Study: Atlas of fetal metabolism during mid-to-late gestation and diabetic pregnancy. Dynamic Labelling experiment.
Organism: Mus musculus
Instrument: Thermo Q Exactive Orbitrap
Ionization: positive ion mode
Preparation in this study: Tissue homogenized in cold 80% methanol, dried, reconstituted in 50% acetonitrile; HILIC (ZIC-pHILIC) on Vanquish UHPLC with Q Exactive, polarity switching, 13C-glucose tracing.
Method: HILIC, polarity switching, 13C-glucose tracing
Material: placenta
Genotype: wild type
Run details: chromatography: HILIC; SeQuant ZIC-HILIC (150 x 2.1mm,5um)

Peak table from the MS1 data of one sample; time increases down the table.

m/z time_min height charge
638.698 15.95 1.0e4 -
692.564 15.95 9.9e3 -
236.837 15.95 9.8e3 -
660.680 15.95 9.3e3 -
456.694 15.95 9.0e3 -
391.161 15.95 8.7e3 -
545.666 15.95 8.6e3 -
254.864 15.95 8.4e3 -
700.634 15.95 8.3e3 -
760.635 15.95 8.3e3 -
338.831 15.95 7.8e3 -
562.723 15.95 7.7e3 -
790.520 15.95 7.7e3 -
600.678 15.95 7.6e3 -
360.813 15.95 7.6e3 -
80.954 15.95 7.6e3 -
914.520 15.95 7.3e3 -
640.697 15.95 7.3e3 -
838.546 15.95 7.2e3 -
526.688 15.95 6.6e3 -
714.545 15.95 6.6e3 -
351.098 15.95 6.1e3 -
299.946 15.95 6.1e3 -
876.565 15.95 5.7e3 -
556.654 15.95 5.7e3 -
564.644 15.95 5.5e3 -
622.724 15.95 5.2e3 -
575.667 15.95 5.1e3 -
73.065 15.95 4.8e3 -
662.678 15.95 4.7e3 -
238.179 15.95 4.1e3 -
116.107 15.95 4.0e3 -
606.634 15.95 3.7e3 -
552.654 16.00 3.6e4 1
590.610 16.00 2.6e4 -
508.664 16.00 2.6e4 -
676.654 16.00 2.5e4 -
616.652 16.00 2.0e4 -
592.608 16.00 1.8e4 -
752.566 16.00 1.6e4 -
277.094 16.00 1.5e4 -
816.565 16.00 1.3e4 -
678.653 16.00 1.3e4 -
754.565 16.00 1.2e4 -
776.610 16.00 1.2e4 -
200.921 16.00 1.1e4 -
852.522 16.00 1.0e4 -
210.089 16.00 1.0e4 -
712.546 16.00 9.5e3 -
836.548 16.00 9.0e3 -
534.676 16.00 8.8e3 -
778.609 16.00 8.7e3 -
854.520 16.00 8.4e3 -
594.645 16.00 8.1e3 -
776.545 16.00 8.0e3 -
250.064 16.00 7.9e3 -
112.896 16.00 7.8e3 -
656.608 16.00 7.5e3 -
156.042 16.00 7.0e3 -
250.061 16.00 6.8e3 -
676.590 16.00 6.6e3 -
728.518 16.00 6.5e3 -
228.885 16.00 5.5e3 -
518.697 16.00 5.4e3 -
351.130 16.00 5.1e3 -
632.599 16.00 4.9e3 -
266.151 16.00 4.5e3 -
169.133 16.00 3.6e3 -
574.636 16.06 2.4e4 -
636.636 16.06 1.4e4 -
494.689 16.06 1.3e4 1
94.933 16.06 1.3e4 -
738.590 16.06 8.8e3 -
674.591 16.06 7.9e3 -
595.644 16.06 7.2e3 -
422.175 16.06 6.2e3 -
630.600 16.06 5.2e3 -
898.547 16.06 5.0e3 -
818.564 16.06 4.7e3 -
900.544 16.06 4.4e3 -
538.679 16.12 1.1e4 -
800.590 16.12 7.1e3 -
820.573 16.12 6.6e3 -
758.572 16.12 6.2e3 -
586.658 16.12 5.1e3 -
517.702 16.12 5.0e3 -
110.097 16.12 3.0e3 -
420.750 16.18 3.2e4 -
558.662 16.18 2.1e4 -
482.750 16.18 1.4e4 -
520.707 16.18 1.3e4 -
422.749 16.18 1.3e4 -
124.076 16.18 3.4e3 -
338.805 16.23 5.9e4 -
404.776 16.23 3.3e4 -
284.837 16.23 2.3e4 -
460.743 16.23 1.9e4 -
542.688 16.23 1.8e4 -
382.795 16.23 1.4e4 -
340.803 16.23 1.4e4 -
212.079 16.23 7.6e3 -
212.911 16.23 6.2e3 -
322.831 16.29 5.9e4 -
200.893 16.29 4.7e4 -
388.802 16.29 3.4e4 -
428.795 16.29 2.0e4 -
268.863 16.29 1.6e4 -
308.856 16.29 9.4e3 -
156.945 16.29 6.6e3 -
124.097 16.29 3.4e3 -
101.079 16.29 2.8e3 -
306.857 16.35 6.8e4 -
184.920 16.35 4.9e4 -
372.829 16.35 3.9e4 -
412.821 16.35 2.4e4 -
494.766 16.35 1.6e4 -
478.793 16.35 1.6e4 -
228.006 16.35 1.1e4 -
196.938 16.35 9.6e3 -
350.847 16.35 8.2e3 -
600.730 16.35 7.9e3 -
434.829 16.35 6.8e3 -
374.826 16.35 6.2e3 -
456.811 16.35 5.0e3 -
290.883 16.41 8.3e4 -
356.855 16.41 4.1e4 -
334.873 16.41 8.3e3 -
180.904 16.41 8.2e3 -
584.757 16.41 8.0e3 -
518.784 16.41 7.9e3 -
242.878 16.41 7.8e3 -
224.912 16.41 7.1e3 -
418.855 16.41 6.6e3 -
202.885 16.41 6.1e3 -
292.882 16.41 5.5e3 -
282.888 16.41 4.1e3 -
330.876 16.41 3.8e3 -
338.852 16.41 3.7e3 -
312.024 16.41 3.7e3 -
302.901 16.41 3.5e3 -
377.996 16.41 3.5e3 -
282.870 16.41 3.4e3 -
373.962 16.41 3.3e3 -
131.162 16.41 3.3e3 -
218.907 16.41 3.2e3 -
288.888 16.41 2.9e3 -
396.847 16.46 2.4e4 -
462.819 16.46 1.7e4 -
440.837 16.46 5.3e3 -
546.800 16.46 3.7e3 -
524.818 16.46 3.5e3 -
268.901 16.46 3.3e3 -
203.106 16.46 2.9e3 -
608.801 16.46 2.9e3 -
188.128 16.46 2.7e3 -
209.153 16.46 2.7e3 -
398.818 16.46 2.7e3 -
504.782 16.46 2.5e3 -
186.149 16.46 2.4e3 -
568.783 16.52 8.2e3 -
148.097 16.52 5.9e3 -
404.824 16.52 3.1e3 -
674.744 16.52 3.1e3 -
256.904 16.52 2.9e3 -
212.061 16.52 2.7e3 -
83.086 16.52 2.7e3 -
135.076 16.52 2.6e3 -
502.811 16.59 7.8e3 -
112.108 16.59 6.6e3 -
608.774 16.59 3.6e3 -
131.081 16.59 2.5e3 -
208.939 16.64 9.8e3 -
322.878 16.64 8.3e3 -
357.988 16.64 7.0e3 -
128.958 16.64 4.8e3 -
252.928 16.64 3.9e3 -
153.102 16.64 2.8e3 -
87.056 16.64 2.3e3 -
168.946 16.70 7.9e4 -
340.881 16.70 6.3e4 1
380.873 16.70 3.7e4 -
446.845 16.70 2.2e4 -
186.912 16.70 1.6e4 -
552.809 16.70 9.3e3 -
266.896 16.70 6.0e3 -
592.801 16.70 4.5e3 -
306.901 16.70 4.4e3 -
508.845 16.70 3.6e3 -
124.050 16.70 2.4e3 -
186.185 16.70 2.4e3 -
102.128 16.70 2.3e3 -
180.964 16.76 2.3e4 -
318.899 16.76 1.1e4 -
424.863 16.76 9.4e3 -
362.022 16.76 7.5e3 -
572.791 16.76 4.7e3 -
332.868 16.76 4.6e3 -
314.902 16.76 4.1e3 -
530.826 16.76 3.9e3 -
272.914 16.76 3.8e3 -
588.765 16.76 3.5e3 -
79.024 16.76 3.2e3 -
296.917 16.76 3.1e3 -
199.096 16.76 2.9e3 -
138.091 16.76 2.7e3 -
256.263 16.76 2.6e3 -
99.081 16.76 2.5e3 -
264.889 16.76 2.5e3 -
85.065 16.76 2.5e3 -
252.025 16.82 1.4e4 -
226.904 16.82 1.2e4 -
266.914 16.82 1.2e4 -
486.837 16.82 1.1e4 -
402.881 16.82 1.0e4 -
366.869 16.82 8.1e3 -
467.986 16.82 4.7e3 -
423.960 16.82 4.7e3 -
402.014 16.82 4.1e3 -
472.834 16.82 3.5e3 -
570.845 16.82 3.3e3 -
224.127 16.82 3.2e3 -
147.076 16.82 2.8e3 -
388.850 16.88 6.1e3 -
286.927 16.88 4.7e3 -
262.912 16.88 4.2e3 -
288.896 16.88 3.2e3 -
138.066 16.88 2.7e3 -
118.082 16.88 2.5e3 -
240.930 16.93 1.1e4 -
284.920 16.93 5.5e3 -
128.948 16.93 5.3e3 -
277.179 16.93 3.1e3 -
202.933 16.99 8.0e3 -
550.809 16.99 5.8e3 -
566.785 16.99 4.9e3 -
126.055 16.99 3.7e3 -
302.893 16.99 2.6e3 -
181.938 17.05 8.1e3 -
594.772 17.05 3.5e3 -
220.896 17.05 3.3e3 -
280.863 17.05 2.9e3 -
296.051 17.10 1.2e4 -
112.108 17.10 5.7e3 -
130.032 17.10 2.7e3 -
210.185 17.10 2.1e3 -
112.109 17.16 5.9e3 -
488.809 17.16 5.3e3 -
193.158 17.16 4.7e3 -
177.127 17.16 4.6e3 -
265.918 17.16 3.5e3 -
225.123 17.16 3.3e3 -
484.838 17.16 3.2e3 -
240.170 17.16 2.5e3 -
164.930 17.22 2.2e4 -
166.975 17.22 2.1e4 -
316.187 17.22 1.2e4 -
444.845 17.22 9.0e3 -
317.996 17.22 7.1e3 -
466.827 17.22 6.9e3 -
422.838 17.22 6.6e3 -
227.102 17.22 4.5e3 -
212.074 17.22 3.9e3 -
204.123 17.22 3.6e3 -
354.209 17.22 3.5e3 -
278.201 17.22 2.6e3 -
100.076 17.28 4.2e4 -
114.078 17.28 6.4e3 -
544.804 17.28 5.1e3 -
344.888 17.28 4.4e3 -
528.801 17.28 3.8e3 -
528.827 17.28 3.6e3 -
212.078 17.34 6.0e3 -
206.943 17.39 4.4e3 -
126.054 17.39 3.8e3 -
200.128 17.39 3.2e3 -
191.164 17.39 2.7e3 -
73.065 17.45 3.4e3 -
423.864 17.45 2.6e3 -
165.091 17.45 2.4e3 -
382.844 17.51 6.1e3 -
164.920 17.51 4.0e3 -
169.133 17.51 3.2e3 -
120.081 17.51 2.9e3 -
186.185 17.51 2.4e3 -
212.033 17.56 3.3e4 -
212.080 17.56 1.1e4 -
79.024 17.56 3.4e3 -
426.839 17.56 3.2e3 -
142.948 17.62 1.1e4 -
215.076 17.62 5.5e3 -
88.022 17.62 3.6e3 -
344.889 17.68 5.0e3 -
243.936 17.68 3.2e3 -
209.060 17.68 3.0e3 -
317.191 17.68 2.9e3 -
326.880 17.74 4.1e3 -
212.127 17.74 4.1e3 -
158.096 17.74 2.9e3 -
234.951 17.74 2.9e3 -
187.096 17.74 2.4e3 -
460.822 17.79 9.1e3 -
300.884 17.79 6.0e3 -
482.802 17.79 4.1e3 -
242.907 17.79 4.0e3 -
199.096 17.79 2.8e3 -
240.170 17.79 2.7e3 -
104.071 17.85 7.2e4 -
378.874 17.85 1.8e4 1
362.897 17.85 1.4e4 -
462.855 17.85 3.1e3 -
152.070 17.85 2.8e3 -
114.119 17.85 2.5e3 -
256.058 17.91 5.5e3 -
322.909 17.91 4.4e3 -
206.067 17.91 3.4e3 -
168.138 17.91 3.1e3 -
108.045 17.91 2.7e3 -
300.897 17.97 1.5e4 -
110.071 17.97 3.9e3 -
112.109 17.97 3.8e3 -
140.959 18.02 6.0e3 -
400.856 18.08 1.3e4 -
220.925 18.08 5.2e3 -
314.178 18.08 3.2e3 -
115.964 18.14 3.0e3 -
234.089 18.19 4.1e3 -
484.838 18.19 2.7e3 -
186.185 18.19 2.7e3 -
344.890 18.25 4.2e3 -
126.054 18.25 4.0e3 -
112.076 18.31 6.1e3 -
240.918 18.31 4.7e3 -
124.076 18.31 3.9e3 -
774.774 18.31 2.9e3 -
200.938 18.36 2.9e3 -
131.081 18.42 2.8e3 -
171.120 18.42 2.3e3 -
95.061 18.48 7.2e4 -
101.079 18.48 3.3e3 -
137.071 18.48 3.3e3 -
212.074 18.54 4.4e3 -
159.076 18.54 3.8e3 -
212.118 18.54 3.4e3 -
152.070 18.54 3.3e3 -
113.090 18.54 2.9e3 -
379.899 18.54 2.6e3 -
120.024 18.59 6.8e4 -
212.111 18.59 6.7e3 -
172.169 18.59 3.5e3 -
200.128 18.59 3.2e3 -
200.164 18.59 3.0e3 -
240.943 18.59 3.0e3 -
332.184 18.59 2.9e3 -
135.076 18.59 2.7e3 -
130.032 18.59 2.7e3 -
137.025 18.65 5.6e3 -
112.116 18.65 4.9e3 -
99.081 18.65 3.2e3 -
138.091 18.65 2.9e3 -
228.123 18.71 3.6e3 -
188.183 18.71 3.5e3 -
83.086 18.71 3.2e3 -
140.107 18.71 2.6e3 -
108.045 18.71 2.5e3 -
438.840 18.77 2.2e4 -
594.806 18.77 3.1e3 -
130.123 18.77 3.0e3 -
112.076 18.82 4.7e3 -
478.833 18.82 3.9e3 -
376.837 18.82 3.3e3 -
371.023 18.82 2.8e3 -
173.156 18.88 3.3e3 -
209.060 18.88 3.3e3 -
534.840 18.88 2.8e3 -
250.999 18.88 2.2e3 -
212.077 18.93 7.6e3 -
189.173 18.93 7.1e3 -
439.840 18.93 5.2e3 -
542.814 18.93 4.3e3 -
404.857 18.93 4.1e3 -
254.063 18.93 3.1e3 -
203.107 18.93 2.8e3 -
191.186 18.93 2.7e3 -
279.100 18.93 2.7e3 -
191.164 18.93 2.6e3 -
100.076 18.99 5.1e4 -
422.863 18.99 1.6e4 -
188.184 18.99 4.6e3 -
482.846 18.99 3.3e3 -
171.120 18.99 3.1e3 -
155.118 18.99 2.9e3 -
149.132 18.99 2.7e3 -
152.107 18.99 2.4e3 -
298.922 19.05 5.4e3 -
195.138 19.05 3.8e3 -
238.179 19.05 3.3e3 -
340.915 19.05 3.2e3 -
231.134 19.05 3.1e3 -
210.157 19.05 3.1e3 -
232.165 19.10 2.7e4 1
